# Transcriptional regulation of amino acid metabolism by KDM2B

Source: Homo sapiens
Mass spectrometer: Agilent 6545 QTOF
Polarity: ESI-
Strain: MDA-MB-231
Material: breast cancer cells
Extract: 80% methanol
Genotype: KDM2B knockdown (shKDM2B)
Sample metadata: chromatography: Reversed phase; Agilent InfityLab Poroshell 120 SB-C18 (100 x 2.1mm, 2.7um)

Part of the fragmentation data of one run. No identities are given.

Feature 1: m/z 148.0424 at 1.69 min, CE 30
|| Ion m/z || Abund ||
|| 84.0213 || 38 ||
|| 89.0225 || 72 ||
|| 97.7226 || 100 ||

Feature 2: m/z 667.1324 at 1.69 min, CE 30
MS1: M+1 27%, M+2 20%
|| Ion m/z || Abund ||
|| 72.9366 || 4 ||
|| 75.0586 || 4 ||
|| 94.0524 || 4 ||
|| 99.0705 || 4 ||
|| 221.0543 || 39 ||
|| 230.9514 || 53 ||
|| 237.0487 || 6 ||
|| 262.9421 || 37 ||
|| 270.0176 || 5 ||
|| 276.0593 || 7 ||
|| 285.0161 || 100 ||
|| 294.0712 || 58 ||
|| 296.0855 || 13 ||
|| 315.0000 || 8 ||
|| 328.0551 || 12 ||
|| 358.9902 || 11 ||
|| 359.9987 || 84 ||
|| 360.9986 || 9 ||
|| 474.4900 || 5 ||
|| 588.6642 || 6 ||

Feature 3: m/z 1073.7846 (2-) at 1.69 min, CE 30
|| Ion m/z || Abund ||
|| 160.0058 || 5 ||
|| 254.0774 || 8 ||
|| 272.0875 || 14 ||
|| 288.0663 || 5 ||
|| 306.0782 || 100 ||
|| 307.0816 || 12 ||

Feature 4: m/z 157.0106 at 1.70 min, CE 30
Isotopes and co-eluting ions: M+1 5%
|| Ion m/z || Abund ||
|| 89.0233 || 100 ||

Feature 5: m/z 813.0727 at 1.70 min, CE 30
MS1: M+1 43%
|| Ion m/z || Abund ||
|| 59.9739 || 5 ||
|| 78.9574 || 9 ||
|| 158.9245 || 100 ||
|| 176.9341 || 29 ||
|| 238.8942 || 8 ||
|| 272.9579 || 14 ||
|| 278.2607 || 5 ||
|| 328.0495 || 6 ||
|| 408.0143 || 67 ||
|| 426.0237 || 16 ||
|| 446.8403 || 6 ||
|| 485.8361 || 5 ||
|| 505.9936 || 57 ||
|| 533.5308 || 6 ||

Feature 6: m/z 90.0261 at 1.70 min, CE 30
|| Ion m/z || Abund ||
|| 71.0123 || 40 ||
|| 87.0074 || 28 ||
|| 90.0259 || 100 ||

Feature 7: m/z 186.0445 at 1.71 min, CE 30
|| Ion m/z || Abund ||
|| 71.0123 || 4 ||
|| 89.0225 || 2 ||
|| 96.9683 || 9 ||
|| 114.0228 || 15 ||
|| 115.0191 || 39 ||
|| 186.0450 || 100 ||

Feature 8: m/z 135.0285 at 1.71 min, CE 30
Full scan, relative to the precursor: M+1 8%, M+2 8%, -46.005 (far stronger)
|| Ion m/z || Abund ||
|| 75.0068 || 100 ||
|| 107.0339 || 75 ||
|| 135.0280 || 84 ||

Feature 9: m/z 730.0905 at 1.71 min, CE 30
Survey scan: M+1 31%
|| Ion m/z || Abund ||
|| 57.9947 || 5 ||
|| 62.0909 || 4 ||
|| 78.9574 || 20 ||
|| 134.0452 || 9 ||
|| 153.1288 || 5 ||
|| 210.9992 || 7 ||
|| 239.7651 || 4 ||
|| 240.9279 || 8 ||
|| 285.2719 || 5 ||
|| 294.9388 || 13 ||
|| 312.9520 || 52 ||
|| 328.0439 || 13 ||
|| 346.0540 || 19 ||
|| 367.9007 || 5 ||
|| 368.0413 || 14 ||
|| 388.0709 || 8 ||
|| 408.0162 || 10 ||
|| 429.9955 || 48 ||
|| 448.0066 || 100 ||
|| 471.9999 || 12 ||
|| 490.0155 || 50 ||
|| 540.0541 || 16 ||
|| 562.0350 || 20 ||

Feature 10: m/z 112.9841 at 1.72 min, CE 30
|| Ion m/z || Abund ||
|| 68.9942 || 100 ||
|| 112.9842 || 5 ||

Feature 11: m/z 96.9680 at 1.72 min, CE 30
|| Ion m/z || Abund ||
|| 78.9574 || 100 ||

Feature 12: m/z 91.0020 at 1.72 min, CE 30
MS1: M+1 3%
|| Ion m/z || Abund ||
|| 72.0161 || 100 ||
|| 72.9361 || 89 ||
|| 88.0098 || 89 ||

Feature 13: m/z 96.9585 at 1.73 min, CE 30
|| Ion m/z || Abund ||
|| 78.9574 || 100 ||
|| 96.9584 || 58 ||

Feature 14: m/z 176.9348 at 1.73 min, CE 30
|| Ion m/z || Abund ||
|| 78.9574 || 100 ||
|| 101.0037 || 16 ||
|| 146.0258 || 6 ||
|| 158.9247 || 41 ||
|| 176.9346 || 51 ||

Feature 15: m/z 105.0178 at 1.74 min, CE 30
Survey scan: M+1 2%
|| Ion m/z || Abund ||
|| 59.0127 || 17 ||
|| 72.9917 || 64 ||
|| 75.0073 || 18 ||
|| 105.0179 || 100 ||

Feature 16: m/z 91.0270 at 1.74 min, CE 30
|| Ion m/z || Abund ||
|| 65.9845 || 3 ||
|| 72.0161 || 4 ||
|| 88.0106 || 5 ||
|| 91.0274 || 100 ||

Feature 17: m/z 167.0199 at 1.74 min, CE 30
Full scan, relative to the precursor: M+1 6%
|| Ion m/z || Abund ||
|| 78.9574 || 1 ||
|| 96.0190 || 3 ||
|| 124.0134 || 26 ||
|| 167.0204 || 100 ||

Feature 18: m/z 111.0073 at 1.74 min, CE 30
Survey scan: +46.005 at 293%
|| Ion m/z || Abund ||
|| 60.0524 || 7 ||
|| 67.0174 || 81 ||
|| 83.0121 || 8 ||
|| 95.9360 || 8 ||
|| 111.0077 || 100 ||

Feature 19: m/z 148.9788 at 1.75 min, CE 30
|| Ion m/z || Abund ||
|| 52.5878 || 12 ||
|| 60.2200 || 11 ||
|| 69.6999 || 100 ||
|| 77.7067 || 12 ||
|| 89.0233 || 45 ||
|| 91.3513 || 11 ||
|| 97.7235 || 24 ||
|| 146.6118 || 13 ||

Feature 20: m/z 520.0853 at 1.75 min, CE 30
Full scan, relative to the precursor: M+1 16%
|| Ion m/z || Abund ||
|| 85.0281 || 5 ||
|| 87.0073 || 9 ||
|| 111.0073 || 70 ||
|| 129.0184 || 4 ||
|| 173.0072 || 9 ||
|| 191.0188 || 100 ||
|| 294.0699 || 6 ||
|| 328.0604 || 58 ||

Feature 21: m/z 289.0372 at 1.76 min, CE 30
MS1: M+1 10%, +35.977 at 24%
|| Ion m/z || Abund ||
|| 78.9573 || 5 ||
|| 96.9685 || 9 ||
|| 111.0075 || 100 ||
|| 160.0061 || 4 ||
|| 173.0074 || 5 ||
|| 191.0189 || 11 ||
|| 289.0381 || 23 ||

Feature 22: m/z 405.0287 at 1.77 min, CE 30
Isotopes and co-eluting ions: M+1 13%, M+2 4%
|| Ion m/z || Abund ||
|| 85.0282 || 5 ||
|| 87.0073 || 8 ||
|| 96.9584 || 9 ||
|| 111.0074 || 63 ||
|| 128.0344 || 4 ||
|| 129.0184 || 5 ||
|| 173.0075 || 7 ||
|| 191.0189 || 100 ||

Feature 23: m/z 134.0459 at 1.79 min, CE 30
|| Ion m/z || Abund ||
|| 69.9255 || 28 ||
|| 75.0068 || 9 ||
|| 92.0241 || 5 ||
|| 98.8520 || 5 ||
|| 107.0350 || 14 ||
|| 134.0465 || 100 ||

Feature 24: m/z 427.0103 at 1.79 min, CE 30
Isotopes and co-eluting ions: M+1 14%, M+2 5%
|| Ion m/z || Abund ||
|| 78.9574 || 33 ||
|| 87.0074 || 11 ||
|| 111.0075 || 51 ||
|| 129.0184 || 4 ||
|| 134.0454 || 22 ||
|| 158.9247 || 27 ||
|| 173.0075 || 6 ||
|| 191.0191 || 100 ||
|| 218.9875 || 6 ||
|| 234.9824 || 7 ||
|| 237.0003 || 6 ||
|| 272.9579 || 6 ||
|| 322.9964 || 6 ||
|| 328.0576 || 10 ||
|| 408.0164 || 6 ||

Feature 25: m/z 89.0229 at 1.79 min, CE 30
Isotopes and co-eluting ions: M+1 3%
|| Ion m/z || Abund ||
|| 71.0123 || 5 ||
|| 84.9189 || 1 ||
|| 87.0075 || 3 ||
|| 89.0233 || 100 ||

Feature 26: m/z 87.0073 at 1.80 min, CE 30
|| Ion m/z || Abund ||
|| 69.8151 || 83 ||
|| 72.1868 || 12 ||
|| 84.7011 || 12 ||
|| 87.0075 || 100 ||

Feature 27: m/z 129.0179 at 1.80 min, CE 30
|| Ion m/z || Abund ||
|| 70.5244 || 100 ||
|| 75.0228 || 28 ||
|| 98.6166 || 32 ||

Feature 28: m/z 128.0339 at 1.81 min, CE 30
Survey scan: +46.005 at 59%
|| Ion m/z || Abund ||
|| 56.7293 || 22 ||
|| 71.3775 || 54 ||
|| 85.0281 || 48 ||
|| 111.6011 || 21 ||
|| 128.0344 || 100 ||

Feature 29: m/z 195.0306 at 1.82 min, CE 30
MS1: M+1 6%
|| Ion m/z || Abund ||
|| 75.0074 || 10 ||
|| 78.9574 || 5 ||
|| 89.0034 || 4 ||
|| 96.9683 || 33 ||
|| 130.9915 || 12 ||
|| 160.8403 || 100 ||

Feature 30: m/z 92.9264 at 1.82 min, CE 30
|| Ion m/z || Abund ||
|| 68.4754 || 5 ||
|| 71.7848 || 7 ||
|| 79.4548 || 5 ||
|| 92.9266 || 100 ||
